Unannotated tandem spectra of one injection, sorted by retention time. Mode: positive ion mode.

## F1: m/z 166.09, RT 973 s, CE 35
120.04	100
149.06	5

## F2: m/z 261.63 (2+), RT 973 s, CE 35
205.35	20
233.39	100
341.15	3
342.10	6
343.13	2
402.91	4
403.83	5

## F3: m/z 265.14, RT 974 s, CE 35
122.16	44
144.04	16
149.07	30
159.07	36
196.14	13
208.14	88
209.18	100
219.11	12
223.45	14
224.22	21
235.75	72
236.94	37
238.06	25
246.12	20
247.15	60
248.21	77
249.24	21
251.38	16

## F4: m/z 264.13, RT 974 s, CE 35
146.22	2
149.07	2
201.35	3
204.54	2
208.03	100
221.37	5
222.19	15
234.40	3
235.45	34
236.11	22
245.17	3
246.20	19
247.23	6
248.34	3
249.38	10
254.54	4
255.49	2
264.25	4

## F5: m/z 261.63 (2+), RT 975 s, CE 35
205.33	20
233.37	100
342.10	5
343.15	2
402.76	3
403.78	6

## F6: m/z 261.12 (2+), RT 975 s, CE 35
204.93	19
232.92	100
341.13	4
342.21	4
401.83	3
402.84	6

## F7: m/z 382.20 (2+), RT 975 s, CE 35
204.92	6
205.78	4
215.30	3
232.93	18
233.79	9
260.99	100
261.78	46
342.10	3
353.62	3

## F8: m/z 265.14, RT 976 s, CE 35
122.14	49
144.16	26
149.06	50
159.16	25
177.11	17
208.03	100
209.17	100
210.09	25
219.33	20
222.28	21
224.12	20
235.62	64
236.26	36
237.25	30
246.11	30
247.13	60
248.24	87
249.15	32

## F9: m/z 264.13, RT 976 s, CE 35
145.88	4
201.26	5
207.24	19
208.15	100
217.18	12
219.36	5
221.14	8
222.17	15
223.10	5
235.48	41
236.14	24
245.54	21
246.19	35
247.22	8
248.35	4
249.37	19
255.13	8
264.29	14

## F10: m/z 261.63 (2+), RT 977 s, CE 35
205.34	18
233.35	100
243.13	2
341.19	3
342.12	5
343.20	2
402.86	5
403.84	6

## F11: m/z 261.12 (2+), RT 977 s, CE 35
204.94	19
232.95	100
243.20	3
341.17	4
342.13	4
401.83	2
402.75	6
403.87	2

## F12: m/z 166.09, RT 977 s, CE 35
120.05	100
149.11	5

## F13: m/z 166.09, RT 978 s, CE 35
118.12	18
120.06	100
121.07	9
125.96	22
146.97	15
148.13	2
149.05	8

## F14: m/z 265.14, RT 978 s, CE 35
122.03	79
144.07	48
149.19	59
159.12	10
209.15	47
219.03	19
220.15	9
222.26	10
223.20	14
224.27	9
234.21	12
236.27	17
237.14	27
247.15	100
248.14	29
249.38	9
250.30	14
256.42	12

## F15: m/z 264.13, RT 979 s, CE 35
201.16	16
207.32	29
208.27	82
217.17	38
218.18	15
219.11	20
221.20	28
222.22	65
235.35	61
236.14	63
241.29	18
245.51	24
246.19	100
247.09	28
248.20	11
249.25	40
255.04	18
264.13	46

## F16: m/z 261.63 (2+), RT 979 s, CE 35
205.29	26
214.18	6
215.10	7
216.07	7
224.68	2
232.55	5
233.40	100
234.24	2
243.14	11
244.21	12
245.13	9
246.31	2
247.32	3
252.35	2
341.05	2
342.05	5
403.02	5
403.83	5

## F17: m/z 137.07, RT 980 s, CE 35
81.05	5
90.00	100
91.10	4
95.04	6
109.03	4
118.97	6
119.97	6

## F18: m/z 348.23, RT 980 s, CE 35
117.02	3
135.03	100
136.06	7
182.16	4
245.22	7
286.46	2
302.05	5
303.03	4
311.01	4
312.20	3
328.61	4
329.34	11
330.17	10
331.11	4

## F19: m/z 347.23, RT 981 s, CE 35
117.04	5
135.09	100
136.15	3
182.21	2
245.21	5
301.16	2
302.01	2
311.17	4
329.17	7

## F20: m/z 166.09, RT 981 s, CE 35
120.03	100
149.05	6

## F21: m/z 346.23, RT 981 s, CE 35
117.08	4
135.13	100
136.12	4
182.14	3
300.27	3
301.16	3
310.10	4
328.13	13
329.10	2

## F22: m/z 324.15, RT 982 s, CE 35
157.10	100
158.15	4
190.17	3
218.21	3
261.26	3
262.17	4
267.43	3
268.23	8
277.21	3
278.93	17
280.35	3
288.28	3
296.44	3
301.85	4
306.14	18
307.13	15
314.42	3
324.49	3

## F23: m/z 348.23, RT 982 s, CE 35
117.17	4
134.99	100
136.13	6
182.16	2
301.95	2
303.21	3
329.27	4
330.12	5

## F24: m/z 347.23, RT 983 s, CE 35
116.99	5
135.06	100
136.14	3
301.40	2
329.25	4

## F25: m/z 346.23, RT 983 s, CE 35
117.11	4
135.06	100
136.14	4
300.13	3
301.02	3
328.06	10
336.86	2

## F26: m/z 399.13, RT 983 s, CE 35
126.08	5
144.08	100
145.04	7
146.03	3
311.18	5
312.24	54
313.32	3
355.20	4
356.24	15
382.44	5
383.30	8

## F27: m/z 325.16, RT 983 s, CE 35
146.04	2
157.07	100
158.06	10
177.02	4
191.07	8
207.17	2
208.15	4
220.24	4
221.17	3
259.29	3
269.17	8
281.27	2
282.21	4
297.04	3
306.41	5
307.21	17
315.58	4

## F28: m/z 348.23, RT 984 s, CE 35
117.10	2
135.05	100
136.04	4

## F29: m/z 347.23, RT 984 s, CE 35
117.02	3
135.03	100
136.08	3
329.16	2

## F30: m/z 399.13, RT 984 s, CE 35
126.08	5
144.06	100
145.15	6
146.19	3
311.47	10
312.19	45
313.20	3
355.17	4
356.15	14
382.26	4
383.21	9

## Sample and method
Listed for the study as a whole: Medicago truncatula, blank sample
Mass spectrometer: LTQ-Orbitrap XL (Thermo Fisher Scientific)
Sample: tissue: shoot; cultivar: Jemalong A17; organism: Medicago truncatula
Title: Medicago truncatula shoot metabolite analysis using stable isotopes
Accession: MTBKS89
